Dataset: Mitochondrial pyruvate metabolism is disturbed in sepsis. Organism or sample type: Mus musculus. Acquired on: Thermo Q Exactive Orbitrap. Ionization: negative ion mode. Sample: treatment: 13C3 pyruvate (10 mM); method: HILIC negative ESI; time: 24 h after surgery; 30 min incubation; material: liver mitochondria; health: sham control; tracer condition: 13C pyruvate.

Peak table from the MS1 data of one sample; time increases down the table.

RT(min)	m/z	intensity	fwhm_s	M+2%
27.38	248.164	5.5e5	34	-
27.38	306.182	4.8e5	26	-
27.39	251.175	1.1e6	14	-
27.39	224.201	6.9e5	13	-
27.40	511.374	6.1e5	18	-
27.42	194.154	6.1e5	22	-
27.42	398.309	4.6e5	26	-
27.44	329.206	1.3e6	16	-
27.44	316.166	7.3e5	18	-
27.45	277.179	5.6e6	12	-
27.45	332.269	9.1e5	17	-
27.45	237.116	8.0e5	11	-
27.45	325.247	6.6e5	56	-
27.45	294.217	5.6e5	27	-
27.46	419.289	1.1e6	35	-
27.47	362.279	9.2e5	14	-
27.47	167.071	6.0e5	21	-
27.48	313.248	1.2e6	14	-
27.51	395.242	3.7e6	13	-
27.51	410.253	6.1e5	91	-
27.51	283.190	5.6e5	13	-
27.52	453.368	7.2e6	28	-
27.52	254.211	1.7e6	16	-
27.52	287.221	7.8e5	18	-
27.54	501.321	1.2e6	15	-
27.55	429.324	8.7e5	30	-
27.55	536.406	4.9e5	13	-
27.57	250.144	4.3e6	15	-
27.57	345.229	2.6e6	14	-
27.57	310.256	1.0e6	14	-
27.57	277.143	5.8e5	12	-
27.57	344.261	4.9e5	20	-
27.58	393.346	7.0e6	49	-
27.58	296.185	3.7e6	29	-
27.58	397.269	9.0e5	70	-
27.58	321.253	6.9e5	20	-
27.58	331.237	5.6e5	17	-
27.59	381.274	7.0e6	12	-
27.59	348.215	1.6e6	17	-
27.59	393.226	9.0e5	12	-
27.59	451.280	5.9e5	31	-
27.60	309.253	5.0e6	15	-
27.60	347.226	8.0e5	13	-
27.60	206.154	5.3e5	18	-
27.61	193.123	1.9e6	18	-
27.62	294.206	1.8e6	18	-
27.65	371.280	5.5e5	14	-
27.67	316.247	1.4e6	14	-
27.67	357.310	6.7e5	20	-
27.67	243.195	4.6e5	11	-
27.68	365.279	1.1e6	23	-
27.68	328.311	8.8e5	16	-
27.68	592.469	7.4e5	11	-
27.68	421.269	6.6e5	53	-
27.68	284.213	5.7e5	15	-
27.68	565.422	5.7e5	10	-
27.68	312.180	4.6e5	48	-
27.70	239.164	4.6e5	16	-
27.71	283.209	8.6e6	15	-
27.71	394.258	2.1e6	17	-
27.71	437.337	1.3e6	28	-
27.71	256.191	5.1e5	30	-
27.72	312.216	9.3e6	18	-
27.72	364.208	1.1e6	12	-
27.73	73.029	2.4e6	187	-
27.73	408.308	1.2e6	16	-
27.74	482.395	5.2e5	18	-
27.75	338.231	4.7e6	16	-
27.75	172.134	1.5e6	16	-
27.75	272.222	1.3e6	29	-
27.76	285.124	2.2e6	11	-
27.77	395.261	4.9e5	17	-
27.79	277.143	8.2e5	16	-
27.80	252.196	2.8e6	18	-
27.82	192.139	2.1e6	21	-
27.82	256.227	1.0e6	24	-
27.83	409.342	7.4e6	13	3
27.83	532.375	4.7e5	17	-
27.84	337.247	1.6e6	24	-
27.85	295.237	8.5e5	26	-
27.85	294.217	8.0e5	16	-
27.86	288.216	6.8e5	21	-
27.90	103.040	7.9e6	143	-
27.90	125.097	1.0e6	37	-
27.90	427.316	8.9e5	35	-
27.90	336.216	7.2e5	119	-
27.90	395.362	5.4e5	23	-
27.91	498.353	8.8e5	12	-
27.92	445.198	1.1e6	13	-
27.92	172.142	4.9e5	17	-
27.92	294.242	1.3e6	14	-
27.92	455.384	4.6e5	26	-
27.93	437.300	9.5e5	49	-
27.94	401.279	4.5e5	23	-
27.95	375.276	5.2e6	19	30
27.96	171.139	4.2e6	18	-
27.96	208.097	9.6e5	15	-
27.96	213.196	9.0e5	14	-
27.96	255.159	4.5e5	13	-
27.97	308.221	2.4e6	16	-
27.97	457.279	1.2e6	13	-
27.97	481.327	1.1e6	30	-
27.98	335.268	8.7e5	40	-
27.98	428.311	6.7e5	19	-
28.01	283.237	2.4e6	16	-
28.01	385.221	9.0e5	12	-
28.01	382.258	8.7e5	32	-
28.01	369.310	4.6e5	18	-
28.02	323.232	3.1e6	13	-
28.02	413.300	2.2e6	88	-
28.02	353.278	1.6e6	26	-
28.02	396.274	1.6e6	29	-
28.02	383.253	1.6e6	17	-
28.02	194.154	5.3e5	22	-
28.02	281.141	4.5e5	9	-
28.03	343.258	3.8e6	15	-
28.03	339.299	3.3e6	21	-
28.03	360.236	1.3e6	22	-
28.03	313.237	7.1e5	17	-
28.05	357.237	3.3e6	15	-
28.05	263.211	1.6e6	14	-
28.06	359.252	1.3e6	18	-
28.06	253.180	5.4e5	14	-
28.06	385.232	5.0e5	13	-
28.08	309.205	1.5e6	12	-
28.08	329.242	7.2e5	21	-
28.08	315.263	5.1e5	20	-
28.09	249.148	2.0e6	11	-
28.09	320.221	1.7e6	38	-
28.09	285.206	1.4e6	13	-
28.09	479.311	1.1e6	45	-
28.10	281.222	8.4e6	14	-
28.10	325.211	1.2e6	16	-
28.10	383.289	5.9e5	32	-
28.11	341.242	6.7e6	14	-
28.11	317.198	9.1e5	14	-
28.12	383.326	6.7e5	15	-
28.12	291.159	6.3e5	16	-
28.13	279.195	2.7e6	16	-
28.13	400.269	5.5e5	29	-
28.13	412.316	5.1e5	18	-
28.14	100.933	9.9e6	67	-
28.14	139.076	2.9e6	14	-
28.14	262.180	1.2e6	20	-
28.14	320.179	9.0e5	16	-
28.14	246.112	8.8e5	14	-
28.14	456.306	6.2e5	13	-
28.14	94.980	5.9e5	129	-
28.14	335.208	5.0e5	14	-
28.14	329.250	4.8e5	32	-
28.14	248.164	1.2e7	14	-
28.14	241.180	4.8e5	20	-
28.16	328.247	2.3e6	18	-
28.16	384.237	9.0e5	26	-
28.17	509.359	9.1e5	16	-
28.17	268.227	7.5e5	21	-
28.18	299.232	4.6e6	16	-
28.18	414.368	7.1e5	16	-
28.19	419.103	8.3e5	40	-
28.19	437.337	4.6e5	17	-
28.20	409.305	7.7e6	11	-
28.20	330.226	3.1e6	18	8
28.20	126.092	5.4e5	18	-
28.20	286.229	5.1e5	17	-
28.20	405.259	4.6e5	38	-
28.21	359.081	6.0e5	42	-
28.21	319.185	5.4e5	13	-
28.21	346.248	4.8e5	19	-
28.23	498.288	4.1e6	23	-
28.23	252.159	2.3e6	14	-
28.23	511.374	8.0e5	21	-
28.23	337.236	5.0e5	11	-
28.24	141.092	1.2e7	22	-
28.24	285.225	7.6e6	17	-
28.24	320.198	4.2e6	17	29
28.24	310.237	2.2e6	13	-
28.24	368.242	1.7e6	73	-
28.24	284.213	6.6e5	6	-
28.24	323.195	4.7e5	13	-
28.25	318.182	3.1e6	16	-
28.25	386.252	7.3e5	21	-
28.25	370.221	5.8e5	17	-
28.25	328.222	5.0e5	16	-
28.26	428.283	5.5e5	17	-
28.26	316.211	5.2e5	18	-
28.27	422.300	4.8e5	16	-
28.28	279.206	2.0e6	16	-
28.29	427.280	2.0e6	19	-
28.30	469.327	8.3e5	13	-
28.30	296.221	8.2e5	31	-
28.32	463.316	1.4e6	17	-
28.33	361.268	5.6e5	14	-
28.34	264.196	2.4e6	17	-
28.34	361.236	6.7e5	13	-
28.34	212.070	5.3e5	18	-
28.35	257.211	4.8e5	16	-
28.36	183.138	1.1e6	46	-
28.37	371.253	3.4e6	27	-
28.37	313.077	6.6e5	13	-
28.37	484.411	5.2e5	17	-
